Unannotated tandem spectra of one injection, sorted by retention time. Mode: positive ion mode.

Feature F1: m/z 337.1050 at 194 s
- vs over 70%: 337.1045
- m 10 to 30%: 337.1644, 337.1971
- w up to 10%: 337.1434

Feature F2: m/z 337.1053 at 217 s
- vs over 70%: 337.1054
- w up to 10%: 308.7609

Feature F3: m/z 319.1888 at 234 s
- vs over 70%: 319.1875
- m 10 to 30%: 301.1768
- w up to 10%: 51.9553, 145.0401, 310.2423

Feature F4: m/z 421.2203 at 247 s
- vs over 70%: 421.2190
- m 10 to 30%: 149.0183, 249.0687
- w up to 10%: 59.9549, 335.1054

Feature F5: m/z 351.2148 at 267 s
- vs over 70%: 351.2141
- m 10 to 30%: 81.0701
- w up to 10%: 81.9705, 93.0706, 105.0697, 109.1014, 133.1007, 135.1168, 193.2261

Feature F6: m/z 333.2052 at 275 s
- vs over 70%: 333.2034
- m 10 to 30%: 315.1937
- w up to 10%: 64.9366, 67.0545, 81.0697, 93.0702, 97.0654, 107.0855, 109.0650, 109.1011, 121.0648, 137.0961, 151.1107, 156.0247, 163.0745, 316.9567

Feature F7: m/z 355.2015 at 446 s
- vs over 70%: 355.2005
- m 10 to 30%: 81.0701, 85.9522, 95.0855, 109.1012, 143.1315, 245.2256, 268.9377
- w up to 10%: 69.0705, 73.9949, 91.0539, 138.8706, 161.1331

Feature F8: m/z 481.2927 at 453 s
- vs over 70%: 481.2875
- s 30 to 70%: 355.2246
- w up to 10%: 101.8597, 292.0925, 297.2226

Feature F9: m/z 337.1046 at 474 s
- vs over 70%: 337.1044
- s 30 to 70%: 64.9778
- m 10 to 30%: 200.9521
- w up to 10%: 67.0547

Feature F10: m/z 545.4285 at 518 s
- vs over 70%: 545.4293
- m 10 to 30%: 86.0967, 443.3594
- w up to 10%: 311.0486

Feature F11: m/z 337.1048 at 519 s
- vs over 70%: 64.9778, 337.1046
- m 10 to 30%: 200.9524
- w up to 10%: 303.7169

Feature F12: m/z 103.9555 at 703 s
- vs over 70%: 62.9295
- w up to 10%: 60.0813

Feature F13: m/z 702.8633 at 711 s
- vs over 70%: 226.9516
- s 30 to 70%: 90.9767, 158.9641
- m 10 to 30%: 362.9271
- w up to 10%: 294.9384

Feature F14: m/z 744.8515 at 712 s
- vs over 70%: 200.9522
- s 30 to 70%: 64.9778
- m 10 to 30%: 336.9272
- w up to 10%: 90.9764, 226.9515, 404.9140, 470.3517

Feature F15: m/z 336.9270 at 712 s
- vs over 70%: 64.9778
- m 10 to 30%: 200.9522

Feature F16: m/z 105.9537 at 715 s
- vs over 70%: 64.9277, 97.0077
- m 10 to 30%: 78.9973, 99.0033
- w up to 10%: 60.9869

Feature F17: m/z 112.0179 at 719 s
- vs over 70%: 70.9421, 89.0020
- s 30 to 70%: 88.9524, 98.0073
- m 10 to 30%: 106.9629
- w up to 10%: 88.0043, 97.0096

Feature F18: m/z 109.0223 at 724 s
- vs over 70%: 67.9352, 86.0065
- w up to 10%: 68.9430, 72.9374, 77.0013, 85.9455, 90.9477, 95.0117, 103.9560

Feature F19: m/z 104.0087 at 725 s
- vs over 70%: 97.0076
- s 30 to 70%: 62.9295
- m 10 to 30%: 78.9972
- w up to 10%: 60.9869, 99.0033

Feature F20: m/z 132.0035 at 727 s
- vs over 70%: 72.9374, 90.9477
- s 30 to 70%: 113.9637
- m 10 to 30%: 62.9295, 88.0043, 89.0020, 90.9033, 97.0095, 99.0033, 108.9583, 121.9662, 122.0193
- w up to 10%: 73.0286, 98.0073, 115.9640

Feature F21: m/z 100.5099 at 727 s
- vs over 70%: 72.9374
- s 30 to 70%: 59.9307, 89.0020, 90.9477
- m 10 to 30%: 58.9610, 98.0075
- w up to 10%: 55.9349, 56.9427, 57.9353, 59.0609, 59.9409, 72.0810, 93.9559

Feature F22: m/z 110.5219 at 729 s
- vs over 70%: 87.0042
- m 10 to 30%: 77.9990, 88.0042
- w up to 10%: 72.9374, 90.9477, 96.0093, 97.0095

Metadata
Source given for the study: environmental samples
Acquired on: Q Exactive
Method: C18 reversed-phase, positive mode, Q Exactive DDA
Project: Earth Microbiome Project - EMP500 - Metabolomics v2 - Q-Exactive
